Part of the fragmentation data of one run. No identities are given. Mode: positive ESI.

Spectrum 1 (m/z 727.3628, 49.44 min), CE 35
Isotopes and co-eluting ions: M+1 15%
-----
(709.531 | 23)
(708.437 | 76)
(705.191 | 17)
(699.378 | 12)
(691.711 | 16)
(683.191 | 15)
(681.582 | 65)
(667.517 | 55)
(662.332 | 17)
(656.895 | 16)
(647.494 | 19)
(641.481 | 16)
(629.569 | 64)
(628.577 | 100)
(623.391 | 26)
(615.532 | 70)
(614.474 | 48)
(613.870 | 15)
(610.863 | 19)
(597.394 | 38)
(565.230 | 20)
(487.300 | 16)
(475.331 | 29)
(432.125 | 17)
(431.277 | 26)
(426.288 | 38)
(391.330 | 19)
(316.998 | 28)
-----

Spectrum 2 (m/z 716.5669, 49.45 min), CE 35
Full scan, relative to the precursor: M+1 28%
-----
(699.418 | 9)
(698.805 | 10)
(671.267 | 15)
(618.510 | 40)
(614.387 | 3)
(604.428 | 16)
(593.238 | 8)
(592.307 | 5)
(589.721 | 6)
(575.529 | 100)
(573.411 | 18)
(567.194 | 17)
(554.250 | 42)
(532.380 | 13)
(530.331 | 14)
(503.118 | 18)
(484.434 | 5)
(463.168 | 11)
(444.894 | 24)
(429.309 | 15)
(420.664 | 20)
(412.290 | 6)
(404.472 | 13)
(390.065 | 8)
(341.304 | 3)
(319.227 | 4)
(303.190 | 5)
(282.349 | 7)
-----

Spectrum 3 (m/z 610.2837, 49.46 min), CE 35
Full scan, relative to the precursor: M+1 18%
-----
(592.267 | 4)
(591.213 | 2)
(578.216 | 11)
(577.283 | 19)
(449.211 | 32)
(448.221 | 100)
(437.271 | 4)
(436.178 | 13)
(434.141 | 2)
(398.254 | 29)
(397.272 | 98)
(380.263 | 2)
(369.306 | 3)
(368.169 | 11)
(366.282 | 6)
(365.232 | 12)
(336.155 | 2)
(236.169 | 9)
(224.255 | 2)
(195.223 | 16)
(174.122 | 2)
-----

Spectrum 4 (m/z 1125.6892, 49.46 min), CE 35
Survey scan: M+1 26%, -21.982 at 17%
-----
(1107.640 | 29)
(1106.646 | 11)
(1097.771 | 4)
(1096.680 | 2)
(1067.627 | 100)
(1066.627 | 47)
(1039.640 | 4)
(1038.754 | 3)
(996.630 | 6)
(995.782 | 3)
-----

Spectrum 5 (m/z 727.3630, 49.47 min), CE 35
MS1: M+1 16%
-----
(709.447 | 47)
(708.297 | 80)
(691.295 | 15)
(681.743 | 100)
(637.343 | 19)
(629.534 | 22)
(628.418 | 27)
(615.413 | 41)
(612.260 | 13)
(609.209 | 15)
(597.681 | 37)
(585.412 | 16)
(558.508 | 35)
(516.176 | 26)
(485.515 | 13)
(473.534 | 17)
(472.453 | 77)
(463.542 | 44)
(444.994 | 23)
(437.511 | 23)
(412.415 | 16)
(393.350 | 35)
(371.108 | 32)
(361.440 | 17)
(293.050 | 13)
(271.322 | 21)
(230.278 | 24)
(224.198 | 29)
-----

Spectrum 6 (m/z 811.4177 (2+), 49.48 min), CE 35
-----
(1223.609 | 3)
(1222.592 | 7)
(1221.525 | 7)
(1166.577 | 5)
(1165.552 | 16)
(1164.532 | 13)
(1066.532 | 7)
(1065.537 | 4)
(995.577 | 3)
(994.470 | 4)
(801.969 | 6)
(794.435 | 3)
(793.667 | 8)
(792.784 | 2)
(788.935 | 9)
(788.198 | 19)
(738.036 | 2)
(737.379 | 26)
(736.743 | 100)
(728.319 | 2)
(727.658 | 3)
(723.454 | 5)
(722.752 | 11)
(680.983 | 17)
(680.183 | 53)
(666.231 | 11)
(626.363 | 3)
(308.185 | 3)
-----

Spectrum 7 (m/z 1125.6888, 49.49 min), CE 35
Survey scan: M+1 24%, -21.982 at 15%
-----
(1107.638 | 26)
(1106.604 | 18)
(1097.673 | 4)
(1096.729 | 3)
(1067.605 | 100)
(1066.573 | 84)
(1039.673 | 3)
(1038.629 | 3)
(996.621 | 6)
(995.596 | 7)
-----

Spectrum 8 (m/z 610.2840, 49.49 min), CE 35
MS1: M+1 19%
-----
(592.207 | 3)
(591.163 | 2)
(578.281 | 9)
(577.287 | 22)
(449.245 | 23)
(448.198 | 99)
(437.225 | 3)
(436.120 | 16)
(434.261 | 3)
(398.275 | 22)
(397.287 | 100)
(369.290 | 3)
(368.212 | 11)
(366.330 | 4)
(365.250 | 12)
(348.255 | 2)
(236.180 | 7)
(224.121 | 3)
(195.095 | 15)
(174.220 | 2)
-----

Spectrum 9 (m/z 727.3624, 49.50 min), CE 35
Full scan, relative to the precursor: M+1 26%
-----
(713.219 | 25)
(710.039 | 15)
(709.424 | 73)
(708.532 | 73)
(699.171 | 20)
(681.561 | 70)
(671.167 | 24)
(651.401 | 15)
(629.443 | 100)
(628.436 | 25)
(625.433 | 24)
(615.273 | 50)
(614.526 | 37)
(610.261 | 17)
(609.379 | 16)
(597.656 | 43)
(596.772 | 12)
(515.172 | 11)
(509.203 | 18)
(474.358 | 11)
(467.123 | 14)
(441.061 | 21)
(378.255 | 15)
(373.285 | 11)
(369.074 | 15)
(327.311 | 12)
(323.218 | 16)
(317.995 | 43)
-----

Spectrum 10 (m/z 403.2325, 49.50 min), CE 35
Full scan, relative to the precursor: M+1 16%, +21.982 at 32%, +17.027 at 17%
-----
(388.916 | 3)
(385.329 | 9)
(384.469 | 3)
(375.297 | 3)
(373.167 | 3)
(371.127 | 3)
(360.890 | 39)
(355.103 | 8)
(329.002 | 100)
(328.375 | 7)
(306.989 | 6)
(303.338 | 2)
(301.198 | 8)
(272.981 | 23)
(269.011 | 25)
(249.084 | 6)
(225.833 | 2)
(216.887 | 3)
(212.827 | 11)
(195.164 | 5)
(184.836 | 3)
(153.062 | 9)
(145.015 | 4)
(134.983 | 4)
-----

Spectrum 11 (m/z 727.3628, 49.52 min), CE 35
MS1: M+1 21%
-----
(709.400 | 28)
(708.531 | 12)
(692.542 | 20)
(681.513 | 100)
(642.550 | 17)
(639.477 | 17)
(628.742 | 13)
(614.397 | 13)
(613.712 | 23)
(597.310 | 21)
(586.272 | 15)
(573.048 | 18)
(571.593 | 15)
(547.320 | 17)
(538.777 | 41)
(529.296 | 15)
(512.515 | 18)
(504.374 | 14)
(474.198 | 13)
(397.044 | 18)
(373.257 | 15)
(368.386 | 22)
(367.160 | 22)
(359.018 | 20)
(294.922 | 15)
(293.993 | 17)
(259.240 | 17)
(257.011 | 17)
-----

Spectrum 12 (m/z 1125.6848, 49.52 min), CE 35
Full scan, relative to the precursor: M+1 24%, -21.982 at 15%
-----
(1107.641 | 21)
(1106.587 | 24)
(1097.643 | 3)
(1096.556 | 4)
(1067.631 | 76)
(1066.688 | 100)
(1065.936 | 15)
(1039.736 | 3)
(1038.716 | 4)
(996.552 | 5)
(995.644 | 7)
(864.512 | 2)
-----

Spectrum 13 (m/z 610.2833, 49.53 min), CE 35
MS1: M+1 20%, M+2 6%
-----
(592.274 | 3)
(578.290 | 8)
(577.298 | 26)
(449.285 | 24)
(448.261 | 100)
(437.266 | 3)
(436.166 | 14)
(434.189 | 3)
(398.308 | 26)
(397.270 | 95)
(369.274 | 3)
(368.224 | 11)
(366.306 | 5)
(365.271 | 12)
(348.330 | 2)
(236.249 | 8)
(224.079 | 3)
(195.089 | 15)
(174.180 | 3)
-----

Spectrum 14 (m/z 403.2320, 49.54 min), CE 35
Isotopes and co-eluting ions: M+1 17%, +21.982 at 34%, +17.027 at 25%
-----
(388.145 | 4)
(387.148 | 2)
(364.853 | 3)
(360.989 | 21)
(340.312 | 6)
(328.879 | 100)
(316.229 | 4)
(280.959 | 3)
(272.906 | 20)
(272.069 | 4)
(268.904 | 4)
(258.963 | 3)
(216.908 | 17)
(211.112 | 3)
(135.141 | 4)
(133.980 | 7)
-----

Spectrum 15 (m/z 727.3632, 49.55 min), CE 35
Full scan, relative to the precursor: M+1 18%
-----
(709.340 | 31)
(708.594 | 30)
(681.520 | 32)
(669.855 | 18)
(662.753 | 18)
(638.634 | 16)
(637.440 | 7)
(631.687 | 13)
(629.483 | 63)
(615.667 | 11)
(614.592 | 18)
(613.459 | 8)
(610.365 | 100)
(609.489 | 11)
(598.231 | 41)
(597.542 | 25)
(596.488 | 17)
(588.451 | 23)
(586.775 | 11)
(569.512 | 17)
(565.398 | 20)
(531.399 | 19)
(497.316 | 22)
(474.819 | 15)
(460.969 | 6)
(415.209 | 6)
(397.143 | 7)
(313.055 | 17)
-----

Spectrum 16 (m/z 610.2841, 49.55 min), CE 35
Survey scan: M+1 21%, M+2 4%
-----
(592.261 | 3)
(591.301 | 2)
(578.350 | 9)
(577.295 | 22)
(449.257 | 24)
(448.230 | 100)
(437.286 | 3)
(436.174 | 14)
(434.216 | 2)
(398.300 | 22)
(397.274 | 99)
(369.244 | 3)
(368.164 | 11)
(366.204 | 5)
(365.260 | 10)
(236.181 | 8)
(224.261 | 2)
(195.102 | 14)
(174.145 | 2)
-----

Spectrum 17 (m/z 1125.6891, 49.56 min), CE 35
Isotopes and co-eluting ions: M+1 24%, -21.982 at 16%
-----
(1107.685 | 16)
(1106.660 | 22)
(1097.696 | 2)
(1096.610 | 4)
(1067.648 | 58)
(1066.643 | 100)
(1038.715 | 3)
(996.658 | 4)
(995.640 | 7)
(864.560 | 2)
-----

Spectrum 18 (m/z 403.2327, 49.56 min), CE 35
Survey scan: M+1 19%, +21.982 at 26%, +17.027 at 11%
-----
(394.358 | 4)
(388.232 | 14)
(387.150 | 6)
(385.367 | 14)
(381.332 | 15)
(367.106 | 7)
(358.211 | 29)
(340.658 | 42)
(340.051 | 4)
(338.833 | 5)
(336.208 | 13)
(329.762 | 5)
(328.809 | 100)
(318.268 | 12)
(304.910 | 5)
(281.172 | 3)
(273.119 | 15)
(242.220 | 8)
(193.968 | 8)
(193.096 | 5)
(169.079 | 3)
(134.071 | 4)
-----

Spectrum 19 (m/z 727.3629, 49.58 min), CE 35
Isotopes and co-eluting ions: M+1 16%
-----
(721.893 | 8)
(708.467 | 37)
(695.820 | 8)
(690.521 | 5)
(681.585 | 100)
(641.157 | 19)
(637.057 | 8)
(622.551 | 8)
(615.648 | 5)
(614.974 | 30)
(610.245 | 17)
(608.979 | 12)
(598.426 | 20)
(585.568 | 9)
(566.246 | 6)
(564.502 | 20)
(554.502 | 6)
(545.600 | 13)
(541.019 | 6)
(519.340 | 10)
(499.492 | 12)
(488.233 | 19)
(479.544 | 6)
(459.735 | 7)
(397.310 | 7)
(389.402 | 10)
(297.168 | 9)
(253.086 | 5)
-----

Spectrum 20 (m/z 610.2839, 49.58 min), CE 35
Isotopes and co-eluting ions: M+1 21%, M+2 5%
-----
(592.272 | 3)
(591.403 | 3)
(578.286 | 9)
(577.289 | 22)
(449.266 | 26)
(448.206 | 100)
(437.209 | 4)
(436.142 | 13)
(434.274 | 3)
(398.202 | 28)
(397.232 | 98)
(369.224 | 3)
(368.203 | 9)
(366.268 | 4)
(365.241 | 11)
(336.293 | 2)
(236.158 | 7)
(196.086 | 2)
(195.085 | 15)
-----

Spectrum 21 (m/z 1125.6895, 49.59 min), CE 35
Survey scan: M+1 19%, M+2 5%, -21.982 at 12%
-----
(1107.666 | 24)
(1106.685 | 17)
(1097.793 | 2)
(1096.880 | 3)
(1067.633 | 100)
(1066.589 | 81)
(1039.595 | 4)
(1038.601 | 3)
(996.550 | 6)
(995.586 | 6)
-----

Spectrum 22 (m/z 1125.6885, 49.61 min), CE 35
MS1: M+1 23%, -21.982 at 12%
-----
(1107.648 | 27)
(1106.619 | 15)
(1097.683 | 5)
(1096.657 | 2)
(1067.615 | 100)
(1066.667 | 70)
(1065.920 | 9)
(1039.703 | 4)
(1038.686 | 2)
(996.622 | 7)
(995.634 | 5)
-----

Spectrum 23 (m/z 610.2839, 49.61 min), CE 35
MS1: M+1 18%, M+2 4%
-----
(592.266 | 3)
(591.216 | 2)
(578.338 | 9)
(577.295 | 22)
(449.300 | 26)
(448.241 | 99)
(437.241 | 3)
(436.200 | 12)
(435.520 | 2)
(434.149 | 3)
(404.260 | 3)
(398.286 | 27)
(397.287 | 100)
(380.146 | 2)
(369.232 | 2)
(368.167 | 12)
(366.289 | 5)
(365.281 | 13)
(336.233 | 2)
(236.167 | 7)
(224.207 | 3)
(195.183 | 15)
(192.207 | 2)
(174.177 | 3)
-----

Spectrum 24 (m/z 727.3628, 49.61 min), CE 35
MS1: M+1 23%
-----
(709.265 | 25)
(708.248 | 26)
(688.913 | 8)
(681.678 | 46)
(668.328 | 21)
(637.023 | 14)
(629.355 | 14)
(628.590 | 100)
(627.827 | 32)
(615.539 | 34)
(614.593 | 45)
(611.970 | 38)
(598.541 | 12)
(597.122 | 47)
(566.810 | 17)
(529.723 | 15)
(512.092 | 10)
(503.168 | 9)
(484.988 | 16)
(465.374 | 22)
(463.141 | 16)
(460.350 | 27)
(445.091 | 19)
(442.079 | 21)
(399.376 | 12)
(390.793 | 10)
(365.660 | 21)
(315.670 | 18)
-----

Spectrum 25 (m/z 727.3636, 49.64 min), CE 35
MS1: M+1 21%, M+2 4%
-----
(721.424 | 21)
(709.407 | 100)
(698.649 | 26)
(694.403 | 25)
(689.757 | 20)
(686.339 | 30)
(683.857 | 36)
(681.505 | 71)
(676.933 | 27)
(647.794 | 30)
(638.246 | 30)
(629.494 | 55)
(628.511 | 41)
(614.644 | 35)
(610.521 | 24)
(597.328 | 16)
(593.691 | 26)
(526.404 | 54)
(516.079 | 26)
(503.385 | 20)
(479.705 | 19)
(464.370 | 30)
(444.763 | 19)
(439.483 | 21)
(417.277 | 16)
(371.979 | 23)
(317.150 | 24)
(273.129 | 31)
-----

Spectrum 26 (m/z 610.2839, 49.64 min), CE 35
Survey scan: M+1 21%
-----
(592.234 | 4)
(591.251 | 3)
(578.361 | 7)
(577.321 | 23)
(449.261 | 26)
(448.220 | 100)
(437.170 | 3)
(436.228 | 13)
(434.255 | 4)
(413.250 | 2)
(398.241 | 28)
(397.263 | 99)
(380.197 | 2)
(369.266 | 3)
(368.258 | 10)
(366.228 | 6)
(365.239 | 11)
(348.269 | 2)
(336.113 | 2)
(236.179 | 7)
(224.215 | 3)
(195.136 | 15)
(174.109 | 2)
-----

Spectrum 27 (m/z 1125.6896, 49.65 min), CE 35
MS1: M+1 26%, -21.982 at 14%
-----
(1107.639 | 27)
(1106.644 | 20)
(1097.742 | 3)
(1096.667 | 2)
(1067.594 | 100)
(1066.569 | 89)
(1039.623 | 4)
(1038.505 | 4)
(996.722 | 6)
(995.649 | 6)
(864.607 | 2)
-----

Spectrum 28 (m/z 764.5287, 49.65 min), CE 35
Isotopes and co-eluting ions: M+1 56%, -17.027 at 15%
-----
(747.466 | 7)
(746.016 | 35)
(737.416 | 6)
(732.240 | 12)
(731.188 | 4)
(729.086 | 10)
(713.441 | 16)
(709.542 | 4)
(666.590 | 6)
(652.412 | 45)
(651.278 | 31)
(645.542 | 5)
(623.293 | 4)
(621.437 | 6)
(592.995 | 5)
(591.254 | 4)
(585.387 | 100)
(567.284 | 21)
(541.465 | 7)
(539.256 | 5)
(528.674 | 4)
(519.246 | 4)
(503.987 | 5)
(461.329 | 6)
(455.687 | 4)
(441.980 | 6)
(431.055 | 6)
(335.208 | 10)
-----

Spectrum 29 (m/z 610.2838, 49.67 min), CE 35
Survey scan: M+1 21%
-----
(592.311 | 3)
(578.269 | 11)
(577.277 | 25)
(449.295 | 26)
(448.241 | 100)
(437.271 | 3)
(436.234 | 11)
(434.199 | 4)
(413.227 | 2)
(404.213 | 2)
(398.333 | 28)
(397.198 | 95)
(369.326 | 2)
(368.098 | 12)
(366.164 | 4)
(365.236 | 13)
(236.174 | 8)
(224.279 | 2)
(195.185 | 14)
-----

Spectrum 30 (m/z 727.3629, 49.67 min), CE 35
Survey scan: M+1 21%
-----
(709.437 | 65)
(708.567 | 48)
(705.631 | 37)
(695.669 | 21)
(681.608 | 55)
(680.216 | 26)
(677.460 | 19)
(668.494 | 25)
(665.549 | 35)
(654.294 | 22)
(645.004 | 23)
(629.011 | 100)
(627.383 | 21)
(614.359 | 18)
(613.478 | 20)
(598.575 | 17)
(597.375 | 55)
(585.346 | 26)
(531.702 | 33)
(514.774 | 54)
(502.594 | 28)
(401.037 | 24)
(373.301 | 33)
(335.384 | 42)
(330.064 | 19)
(311.107 | 32)
(287.151 | 17)
(247.062 | 40)
-----

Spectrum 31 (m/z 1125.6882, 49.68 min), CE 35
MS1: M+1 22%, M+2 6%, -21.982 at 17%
-----
(1107.641 | 25)
(1106.677 | 9)
(1097.635 | 4)
(1067.599 | 100)
(1066.534 | 50)
(1039.617 | 3)
(996.604 | 8)
(995.603 | 4)
-----

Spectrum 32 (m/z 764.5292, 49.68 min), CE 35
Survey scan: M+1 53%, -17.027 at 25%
-----
(756.585 | 3)
(747.529 | 4)
(746.615 | 12)
(745.288 | 7)
(732.404 | 3)
(729.352 | 20)
(719.662 | 3)
(711.613 | 8)
(705.566 | 3)
(666.417 | 3)
(652.472 | 21)
(651.526 | 10)
(638.769 | 2)
(634.207 | 4)
(610.893 | 3)
(606.412 | 3)
(585.322 | 100)
(567.419 | 10)
(549.516 | 3)
(540.403 | 3)
(539.434 | 3)
(493.473 | 6)
(491.070 | 4)
(475.485 | 3)
(442.524 | 5)
(335.227 | 4)
(333.339 | 2)
(307.286 | 3)
-----

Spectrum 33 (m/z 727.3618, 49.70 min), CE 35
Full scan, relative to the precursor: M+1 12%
-----
(708.669 | 92)
(701.455 | 46)
(691.715 | 24)
(683.228 | 52)
(681.733 | 94)
(614.514 | 49)
(610.242 | 45)
(601.622 | 27)
(556.079 | 46)
(541.213 | 25)
(516.355 | 61)
(478.540 | 26)
(473.413 | 100)
(453.335 | 35)
(443.081 | 23)
(435.198 | 49)
(426.278 | 25)
(425.515 | 31)
(403.231 | 52)
(375.390 | 24)
(373.339 | 25)
(352.252 | 25)
(349.918 | 46)
(345.383 | 22)
(339.667 | 64)
(306.012 | 42)
(280.168 | 34)
(255.001 | 61)
-----

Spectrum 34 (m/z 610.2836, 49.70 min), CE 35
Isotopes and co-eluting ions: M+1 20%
-----
(592.147 | 4)
(591.219 | 2)
(578.381 | 10)
(577.294 | 21)
(449.259 | 24)
(448.204 | 100)
(437.231 | 3)
(436.095 | 15)
(434.258 | 3)
(398.365 | 24)
(397.308 | 96)
(380.090 | 3)
(369.183 | 2)
(368.162 | 10)
(366.276 | 5)
(365.243 | 11)
(348.111 | 2)
(336.277 | 3)
(236.289 | 7)
(224.260 | 2)
(195.104 | 15)
(174.131 | 3)
-----

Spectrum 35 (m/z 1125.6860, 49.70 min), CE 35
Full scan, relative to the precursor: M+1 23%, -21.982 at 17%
-----
(1107.636 | 19)
(1106.647 | 23)
(1097.704 | 3)
(1096.661 | 4)
(1067.599 | 76)
(1066.575 | 100)
(1039.669 | 2)
(1038.602 | 4)
(996.672 | 4)
(995.643 | 6)
(864.540 | 3)
-----

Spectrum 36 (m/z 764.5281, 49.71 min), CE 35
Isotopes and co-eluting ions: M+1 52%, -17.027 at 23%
-----
(747.519 | 4)
(746.353 | 6)
(745.309 | 13)
(735.852 | 6)
(729.394 | 20)
(708.562 | 3)
(693.310 | 2)
(675.524 | 3)
(665.593 | 3)
(654.946 | 4)
(652.383 | 31)
(651.418 | 11)
(634.633 | 7)
(633.782 | 3)
(585.526 | 100)
(584.189 | 3)
(569.315 | 3)
(567.336 | 16)
(554.381 | 7)
(529.447 | 5)
(521.366 | 3)
(511.738 | 4)
(493.470 | 5)
(487.484 | 3)
(466.131 | 3)
(449.174 | 3)
(335.021 | 3)
(307.179 | 5)
-----

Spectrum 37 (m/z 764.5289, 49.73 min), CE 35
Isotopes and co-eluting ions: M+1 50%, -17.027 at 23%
-----
(747.440 | 13)
(746.315 | 45)
(745.457 | 19)
(735.705 | 6)
(733.411 | 5)
(731.119 | 7)
(729.280 | 29)
(665.203 | 13)
(652.588 | 46)
(651.568 | 35)
(632.385 | 8)
(622.542 | 11)
(611.626 | 8)
(593.292 | 15)
(585.598 | 100)
(584.986 | 27)
(584.015 | 7)
(581.592 | 8)
(567.440 | 21)
(558.630 | 6)
(537.505 | 6)
(511.478 | 7)
(443.378 | 13)
(431.836 | 5)
(419.425 | 5)
(335.216 | 7)
(306.746 | 5)
(274.846 | 6)
-----

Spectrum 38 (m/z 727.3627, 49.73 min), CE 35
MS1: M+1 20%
-----
(713.632 | 46)
(709.528 | 51)
(708.525 | 54)
(681.652 | 96)
(655.393 | 28)
(653.379 | 100)
(640.415 | 23)
(629.839 | 31)
(628.196 | 26)
(614.249 | 47)
(602.215 | 53)
(598.495 | 34)
(597.434 | 63)
(589.491 | 21)
(585.459 | 23)
(516.429 | 40)
(498.173 | 16)
(473.215 | 29)
(470.170 | 19)
(468.067 | 32)
(457.483 | 28)
(453.510 | 32)
(449.357 | 17)
(432.758 | 20)
(429.490 | 57)
(400.816 | 25)
(373.120 | 16)
(226.845 | 17)
-----

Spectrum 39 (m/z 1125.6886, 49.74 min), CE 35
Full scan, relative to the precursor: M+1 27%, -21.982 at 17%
-----
(1107.736 | 26)
(1106.762 | 12)
(1097.808 | 4)
(1067.627 | 100)
(1066.600 | 56)
(1039.543 | 4)
(996.724 | 7)
(995.620 | 4)
-----

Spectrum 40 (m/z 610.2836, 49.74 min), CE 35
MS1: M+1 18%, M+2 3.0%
-----
(592.287 | 3)
(591.284 | 3)
(578.285 | 9)
(577.288 | 22)
(449.208 | 27)
(448.219 | 100)
(437.189 | 3)
(436.170 | 13)
(434.189 | 3)
(398.257 | 28)
(397.228 | 98)
(380.299 | 2)
(369.315 | 3)
(368.265 | 11)
(366.286 | 6)
(365.288 | 11)
(348.279 | 2)
(236.210 | 7)
(224.200 | 2)
(195.167 | 15)
-----

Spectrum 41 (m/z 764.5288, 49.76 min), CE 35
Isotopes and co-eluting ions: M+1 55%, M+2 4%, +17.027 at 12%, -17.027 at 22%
-----
(746.544 | 6)
(745.511 | 12)
(732.526 | 2)
(729.460 | 8)
(723.595 | 3)
(711.772 | 3)
(701.548 | 2)
(690.334 | 2)
(670.423 | 4)
(666.826 | 4)
(652.480 | 22)
(651.482 | 14)
(647.596 | 2)
(637.103 | 3)
(633.599 | 4)
(585.412 | 100)
(567.562 | 7)
(511.219 | 7)
(500.396 | 2)
(489.458 | 3)
(473.324 | 3)
(471.448 | 3)
(469.323 | 6)
(378.419 | 3)
(335.399 | 3)
(307.317 | 3)
(298.228 | 2)
(257.307 | 4)
-----

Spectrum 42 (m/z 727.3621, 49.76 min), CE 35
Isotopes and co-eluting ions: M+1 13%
-----
(709.516 | 51)
(708.312 | 100)
(698.358 | 20)
(694.629 | 22)
(692.699 | 18)
(690.580 | 46)
(685.479 | 18)
(681.829 | 23)
(669.273 | 13)
(629.789 | 11)
(615.551 | 36)
(600.937 | 41)
(587.529 | 12)
(559.284 | 30)
(519.219 | 30)
(501.338 | 20)
(467.537 | 39)
(461.474 | 25)
(417.702 | 15)
(411.995 | 14)
(403.359 | 10)
(379.311 | 11)
(373.089 | 9)
(357.231 | 14)
(353.399 | 31)
(349.418 | 17)
(316.721 | 14)
(283.250 | 9)
-----

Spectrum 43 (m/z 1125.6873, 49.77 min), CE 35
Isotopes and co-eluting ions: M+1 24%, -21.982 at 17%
-----
(1107.671 | 25)
(1106.644 | 23)
(1097.728 | 3)
(1096.689 | 3)
(1067.675 | 81)
(1066.758 | 100)
(1066.071 | 21)
(1039.642 | 4)
(1038.687 | 3)
(996.562 | 5)
(995.601 | 7)
(864.546 | 2)
-----

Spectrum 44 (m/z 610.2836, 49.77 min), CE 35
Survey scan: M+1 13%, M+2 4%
-----
(592.246 | 4)
(591.398 | 3)
(578.293 | 11)
(577.281 | 20)
(560.214 | 2)
(449.230 | 35)
(448.197 | 100)
(437.191 | 4)
(436.253 | 12)
(404.248 | 2)
(398.270 | 34)
(397.224 | 97)
(369.296 | 4)
(368.174 | 10)
(366.259 | 6)
(365.211 | 12)
(348.302 | 2)
(336.214 | 2)
(236.286 | 7)
(224.283 | 2)
(196.152 | 4)
(195.080 | 15)
(174.165 | 3)
-----

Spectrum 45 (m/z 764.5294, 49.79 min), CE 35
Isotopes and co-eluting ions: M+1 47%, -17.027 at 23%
-----
(748.401 | 3)
(746.505 | 8)
(736.107 | 3)
(729.330 | 15)
(728.582 | 5)
(726.892 | 3)
(719.527 | 3)
(693.386 | 3)
(683.220 | 4)
(652.379 | 17)
(651.692 | 18)
(621.399 | 3)
(592.078 | 3)
(585.371 | 100)
(567.230 | 17)
(554.276 | 5)
(511.200 | 5)
(508.021 | 4)
(506.483 | 3)
(493.864 | 3)
(493.255 | 4)
(489.015 | 3)
(475.341 | 3)
(473.433 | 3)
(472.331 | 3)
(459.209 | 3)
(351.079 | 4)
(305.187 | 4)
-----

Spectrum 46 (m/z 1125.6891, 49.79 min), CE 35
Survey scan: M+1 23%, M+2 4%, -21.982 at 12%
-----
(1107.648 | 18)
(1106.622 | 25)
(1097.739 | 2)
(1096.637 | 3)
(1067.606 | 71)
(1066.616 | 100)
(1065.879 | 9)
(1039.571 | 3)
(1038.632 | 4)
(996.714 | 4)
(995.624 | 8)
-----

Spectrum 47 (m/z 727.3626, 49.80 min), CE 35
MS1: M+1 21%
-----
(711.535 | 18)
(709.405 | 82)
(708.614 | 100)
(690.536 | 50)
(683.485 | 24)
(681.483 | 85)
(655.415 | 10)
(647.852 | 22)
(628.314 | 10)
(615.549 | 16)
(614.474 | 52)
(610.322 | 19)
(609.203 | 14)
(598.622 | 18)
(597.453 | 48)
(552.488 | 14)
(539.495 | 30)
(525.984 | 27)
(519.047 | 24)
(515.315 | 33)
(501.519 | 8)
(477.203 | 8)
(469.320 | 16)
(445.215 | 12)
(425.054 | 11)
(355.071 | 10)
(346.979 | 8)
(228.067 | 15)
-----

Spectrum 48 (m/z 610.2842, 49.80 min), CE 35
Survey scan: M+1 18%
-----
(592.226 | 4)
(578.244 | 9)
(577.270 | 23)
(449.221 | 24)
(448.238 | 100)
(437.302 | 3)
(436.171 | 15)
(434.157 | 2)
(398.253 | 26)
(397.230 | 97)
(369.168 | 3)
(368.168 | 12)
(366.227 | 5)
(365.227 | 12)
(236.185 | 8)
(224.196 | 3)
(195.113 | 14)
(174.200 | 2)
-----

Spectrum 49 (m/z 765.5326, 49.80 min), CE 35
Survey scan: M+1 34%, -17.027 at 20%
-----
(747.416 | 48)
(737.450 | 13)
(733.201 | 15)
(719.249 | 9)
(707.685 | 27)
(680.094 | 10)
(671.704 | 10)
(667.520 | 54)
(655.628 | 15)
(653.344 | 100)
(635.871 | 14)
(626.713 | 26)
(610.573 | 13)
(608.486 | 13)
(597.099 | 8)
(586.611 | 43)
(585.964 | 19)
(583.388 | 9)
(574.639 | 12)
(567.942 | 23)
(566.400 | 9)
(541.564 | 22)
(540.265 | 27)
(517.334 | 36)
(502.502 | 8)
(499.117 | 8)
(489.580 | 12)
(389.047 | 10)
-----

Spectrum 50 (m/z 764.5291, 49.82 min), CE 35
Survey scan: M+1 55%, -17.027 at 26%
-----
(747.609 | 4)
(746.645 | 7)
(733.226 | 2)
(729.345 | 14)
(723.596 | 2)
(652.447 | 15)
(651.412 | 12)
(589.899 | 3)
(585.419 | 100)
(567.537 | 13)
(549.584 | 2)
(515.230 | 3)
(493.230 | 4)
(491.275 | 2)
(461.144 | 4)
(457.103 | 3)
(435.329 | 3)
(337.241 | 3)
(307.147 | 3)
-----

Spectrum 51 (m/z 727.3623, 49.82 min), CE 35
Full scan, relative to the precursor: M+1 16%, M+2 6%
-----
(709.472 | 43)
(708.542 | 100)
(697.402 | 49)
(688.836 | 27)
(681.640 | 71)
(676.708 | 21)
(675.510 | 17)
(629.539 | 38)
(627.588 | 21)
(615.570 | 21)
(614.523 | 69)
(610.367 | 41)
(608.635 | 19)
(597.358 | 30)
(596.571 | 22)
(546.109 | 42)
(523.029 | 37)
(515.196 | 30)
(481.564 | 43)
(477.156 | 31)
(475.170 | 18)
(449.298 | 44)
(387.002 | 36)
(369.311 | 35)
(361.263 | 19)
(341.310 | 19)
(316.301 | 27)
(288.160 | 47)
-----

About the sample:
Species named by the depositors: Brassica oleracea var. capitata
Acquired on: LTQ-FT (Thermo Fisher Scientific)
Sample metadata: tissue: leaf; organism: Brassica oleracea var. capitata; cultivar: YR Tenkuu
Dataset: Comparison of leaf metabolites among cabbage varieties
